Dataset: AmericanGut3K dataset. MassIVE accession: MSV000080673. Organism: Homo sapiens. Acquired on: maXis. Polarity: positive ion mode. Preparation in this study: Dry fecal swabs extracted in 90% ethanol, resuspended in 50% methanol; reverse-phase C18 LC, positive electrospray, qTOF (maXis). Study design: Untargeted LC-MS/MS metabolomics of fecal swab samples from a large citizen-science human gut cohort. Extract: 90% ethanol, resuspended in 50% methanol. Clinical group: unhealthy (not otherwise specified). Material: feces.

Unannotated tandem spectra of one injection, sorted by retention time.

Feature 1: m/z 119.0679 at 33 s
**++++, over 50%** 104.0229	101.0599
**+++, 20 to 50%** 108.9590	90.0880

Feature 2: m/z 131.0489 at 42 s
**++++, over 50%** 131.0469	103.0531
**++, 5 to 20%** 122.0155	102.9677	102.9217	102.0470	86.1002

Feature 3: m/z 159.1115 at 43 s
**++++, over 50%** 100.0751
**++, 5 to 20%** 159.1138	142.0871
**+, up to 5%** 146.0606	131.0894	128.9493	120.0844	114.9703	108.9544	96.9975	86.0613

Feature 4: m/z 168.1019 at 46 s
**++++, over 50%** 121.0832
**+++, 20 to 50%** 120.0801
**++, 5 to 20%** 168.0988	150.0600	122.0893
**+, up to 5%** 140.0675	138.9583	132.0542	125.9842	104.0548	93.0722	84.9577	80.0596

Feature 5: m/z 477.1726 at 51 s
**++++, over 50%** 477.1730
**+++, 20 to 50%** 276.0729	217.1063
**++, 5 to 20%** 470.9041	460.1754	460.1116	460.0693	459.1686	455.1432	369.6998	349.0172	347.1186	319.9857	300.1107	294.0793	294.0135	287.1599	273.0391	265.9964	261.0803	254.9814	236.9810	226.0177	223.1165	218.0672	209.0755	202.0773	200.0602	187.0610	185.0009	146.0185	131.9853	79.0551

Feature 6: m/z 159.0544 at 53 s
**++++, over 50%** 100.0751
**++, 5 to 20%** 142.0869	142.0560	135.9473	124.9993	118.0888	113.1030	97.0111	95.0479
**+, up to 5%** 159.0529	148.0202	147.9581	146.9580	143.0898	136.9505	134.0104	116.0044	108.9950	100.0482

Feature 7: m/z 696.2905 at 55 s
**++++, over 50%** 477.1772
**+++, 20 to 50%** 276.0743
**++, 5 to 20%** 626.6672	622.0318	605.6398	584.6591	554.4406	533.0859	479.0863	478.1839	477.1115	476.9927	475.9996	474.1622	460.2411	459.1602	446.0365	441.0827	394.4390	346.0584	292.0410	289.0093	265.0627	258.0620	242.2368	242.1020	236.0833	228.0536	226.0003	200.0628
**+, up to 5%** 647.3773	556.0428	493.0221	477.0312	286.0233	202.1034

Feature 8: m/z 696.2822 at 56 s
**++++, over 50%** 477.1771
**++, 5 to 20%** 672.9531	656.8685	622.9186	507.1111	485.0971	479.1873	476.1368	475.1737	460.1579	415.4889	411.0173	409.0095	382.1503	285.0266	276.0741	275.0125	265.0535	265.0079	244.9931	236.0856	218.0628	100.9919
**+, up to 5%** 659.1705	493.0690	492.1600	479.0166	475.0796	465.1288	461.1805	441.1446	423.9965	394.1157	385.0928	285.0563	242.9889

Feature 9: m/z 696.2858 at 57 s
**++++, over 50%** 477.1740
**+++, 20 to 50%** 478.1810	276.0714
**++, 5 to 20%** 666.9844	621.8846	567.0943	536.1007	531.0886	530.5209	505.9410	479.1912	479.1627	477.9783	476.5730	459.1621	441.0881	405.0603	385.1641	351.0518	347.1073	345.0736	329.1006	324.9751	313.9311	292.1534	277.0865	258.0642	242.0891	240.8658	219.7460	186.0407	146.0134

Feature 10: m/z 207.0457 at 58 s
**++++, over 50%** 146.0586
**++, 5 to 20%** 192.0350	191.0909	191.0527	190.0525	180.9918	178.9944	165.0741	163.0933	163.0632	147.0639	126.0413	116.9633	103.0777	97.9930	89.0578	87.0420
**+, up to 5%** 113.9613

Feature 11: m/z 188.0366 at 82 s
**++++, over 50%** 145.1323	128.1070
**+++, 20 to 50%** 188.0366	86.0946
**++, 5 to 20%** 184.8624	181.9512	169.1234	166.9854	164.0366	160.0709	159.0020	153.9611	146.1360	143.9951	142.0285	141.0164	132.9343	129.1116	127.0420	120.9722	119.9796	114.9697

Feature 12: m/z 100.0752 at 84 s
**++++, over 50%** 100.0761
**++, 5 to 20%** 88.0229

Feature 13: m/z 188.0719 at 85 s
**++++, over 50%** 145.1349	128.1055
**+++, 20 to 50%** 86.0960
**++, 5 to 20%** 188.0702	181.9492	146.1402	146.0562	145.1096	143.0402	137.0114	135.9424	118.0629	108.0403

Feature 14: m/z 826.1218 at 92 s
**++++, over 50%** 622.0284
**+++, 20 to 50%** 205.0945
**++, 5 to 20%** 747.0023	730.7789	681.9646	657.9434	642.5099	633.1520	628.0691	623.0417	622.0918	612.8748	588.9647	571.9115	554.0659	540.0234	525.8439	517.0526	516.0547	470.0387	456.8687	446.9858	442.0508	430.9798	423.0721	371.7657	351.1098	350.0263	267.1270	219.0114	206.1039	190.0714	188.0680	159.0913	140.0710	113.9926

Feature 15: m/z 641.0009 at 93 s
**++++, over 50%** 602.0197
**+++, 20 to 50%** 620.1040	587.8967	580.6304	555.1667	545.4487	535.9156	515.1760	503.1514	438.2044	417.0306	406.9650	393.9672	383.0739	316.9933	292.9153	269.9677	248.9792	227.9866	208.8679	181.0789	171.1129
**++, 5 to 20%** 603.1751	595.9740	547.3196	508.1748	507.5134	471.9491	436.9149	427.8417	405.9535	323.0893	304.0443

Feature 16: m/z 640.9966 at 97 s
**++++, over 50%** 638.1859	637.9182	622.0529	621.3415	603.0195	602.0261	583.1953	582.0341	568.7333	557.9564	544.9884	506.9322	430.1855	415.2247	377.9253	357.9482	354.9177	347.8401	345.0406	339.3535	330.9454	309.9487	307.1289	276.8766	250.9154	236.0231	234.0974	182.0838
**+++, 20 to 50%** 603.1174	596.2094	568.9894	504.6608	455.9926	318.6619	303.0994	247.9319

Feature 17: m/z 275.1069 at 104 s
**++++, over 50%** 275.1089
**++, 5 to 20%** 273.1645	251.9911	228.1165	226.1142	225.0366	217.1314	195.0113	182.0859	170.9698
**+, up to 5%** 270.0006	252.9530	235.0399	234.9899	229.7471	229.1175	228.9792	214.1237	211.9466	198.9735	190.9871	166.9717	83.0483

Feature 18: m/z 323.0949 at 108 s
**++++, over 50%** 277.0942
**+++, 20 to 50%** 251.0771	145.0195
**++, 5 to 20%** 321.1368	296.1105	285.1100	283.0555	278.0967	277.0565	247.0951	246.0845	240.0929	231.9450	208.9966	208.1028	207.0527	189.0394	187.0643	184.0735	181.0434	163.0285	136.0732	113.0570
**+, up to 5%** 321.2451	303.0840	300.9640	295.1033	291.0641	281.0130	280.1221	259.0881	241.0879	233.0693	187.0225	159.9955

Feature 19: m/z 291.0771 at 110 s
**++++, over 50%** 291.0778	289.0914
**++, 5 to 20%** 287.0258	274.1519	273.0899	265.1064	263.0530	262.0529	252.9753	251.0794	249.0387	248.0397	247.0871	232.0668	229.1479	222.0140	221.0617	217.1150	190.1015	189.1095	185.0902	181.0464	177.0429	163.0277	162.0864	158.9691	152.0443	143.1193	136.0775	130.0871	116.0682	114.9617	96.0908

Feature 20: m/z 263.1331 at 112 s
**++++, over 50%** 261.1305
**+++, 20 to 50%** 263.1352

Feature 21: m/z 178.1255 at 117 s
**++++, over 50%** 178.1222
**+++, 20 to 50%** 119.0502
**++, 5 to 20%** 159.9947	153.0784	130.9664	124.9989	101.9430	91.0542
**+, up to 5%** 159.9715

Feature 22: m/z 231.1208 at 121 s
**++++, over 50%** 231.1205
**++, 5 to 20%** 212.0911	208.9375	203.0889	184.1309	173.9302	148.0621	148.0425	130.0500

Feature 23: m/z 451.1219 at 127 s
**++++, over 50%** 451.1214
**++, 5 to 20%** 449.2266	449.1413	413.1534	409.0520	403.1289	401.1298	389.0243	383.1089	383.0151	372.1656	370.9637	363.6782	354.1527	331.1732	329.0716	321.1177	316.0891	315.0663	279.1384	267.1380	260.1309	258.1383	244.0802	237.0867	223.0662	207.0830	203.0025	201.0400	195.0765	193.0382	192.0871	180.0730	166.0473	140.0666	136.0694

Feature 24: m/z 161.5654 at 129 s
**++++, over 50%** 148.0560	139.0518
**+++, 20 to 50%** 126.0415
**++, 5 to 20%** 149.0540	145.0177	143.0724	143.0059	139.1072	135.0457	132.9582	129.0515	122.0382	119.0004	115.0311	100.9907	91.0203

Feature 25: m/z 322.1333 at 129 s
**++++, over 50%** 320.1382
**++, 5 to 20%** 262.1355
**+, up to 5%** 306.1254	293.1847	285.1291	281.0949	251.1194	219.0746	120.0511

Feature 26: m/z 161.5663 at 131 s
**++++, over 50%** 148.0577	139.0532	126.0440
**+++, 20 to 50%** 145.0165	135.0527
**++, 5 to 20%** 143.0006	138.0020	127.0414	116.9450	116.0312	116.0149	115.0876	113.0359	100.0306

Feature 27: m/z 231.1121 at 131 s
**++++, over 50%** 231.1105	158.0969
**+++, 20 to 50%** 214.0841
**++, 5 to 20%** 188.0667	169.0874	168.0796	159.0997	156.0824	144.0805	143.0737	130.0637
**+, up to 5%** 215.1119	213.1633	212.0477	209.0885	205.0465	189.0664	187.1204	172.0749	171.0948	167.0773	164.0022	162.0568	160.1123	154.0657	152.0605	151.1544	146.0632	134.0141	131.0645	129.0709	128.0498	121.0646	117.0580	116.0666	115.0546

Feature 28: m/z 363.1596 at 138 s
**++++, over 50%** 363.1602
**++, 5 to 20%** 361.2298	361.1738	361.1520	361.0409	347.1632	328.2102	328.1595	321.0659	319.1367	319.1114	317.0977	298.1063	280.1709	272.0856	271.1059	259.0451	248.0561	246.1383	232.1148	223.1476	214.1317	204.0636	191.0518	184.0529	182.1189	182.1034	182.0833	174.9031	168.1429	145.1042	126.0925	114.0541
**+, up to 5%** 312.2806	237.0439	167.0793

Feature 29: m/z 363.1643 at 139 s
**++++, over 50%** 363.1601
**++, 5 to 20%** 315.2077	309.1259	298.0450	223.1155
**+, up to 5%** 361.1654	335.1086	329.1214	319.1397	309.1742	298.1799	292.1180	283.2467	279.9658	279.1115	267.1213	257.0892	256.2372	250.0360	248.1097	239.0925	222.0714	221.0687	217.1033	211.9723	209.1581	207.0523	203.1148	189.0450	182.0811	170.0518	154.0525	147.1194	139.0774	111.0552	81.0347

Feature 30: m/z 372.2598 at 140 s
**++++, over 50%** 372.2607	327.1996
**+++, 20 to 50%** 133.0851
**++, 5 to 20%** 370.3452	370.3073	362.1406	359.0244	354.0482	352.1494	342.9896	338.9985	335.0988	330.2130	328.2061	327.9955	325.0771	307.9387	289.1202	266.0721	260.0950	247.9232	246.1152	231.0535	227.1396	226.7417	224.0829	224.0443	212.9099	207.1251	201.0780	200.1104	178.0487	177.1090	175.0523	103.0402	89.0582
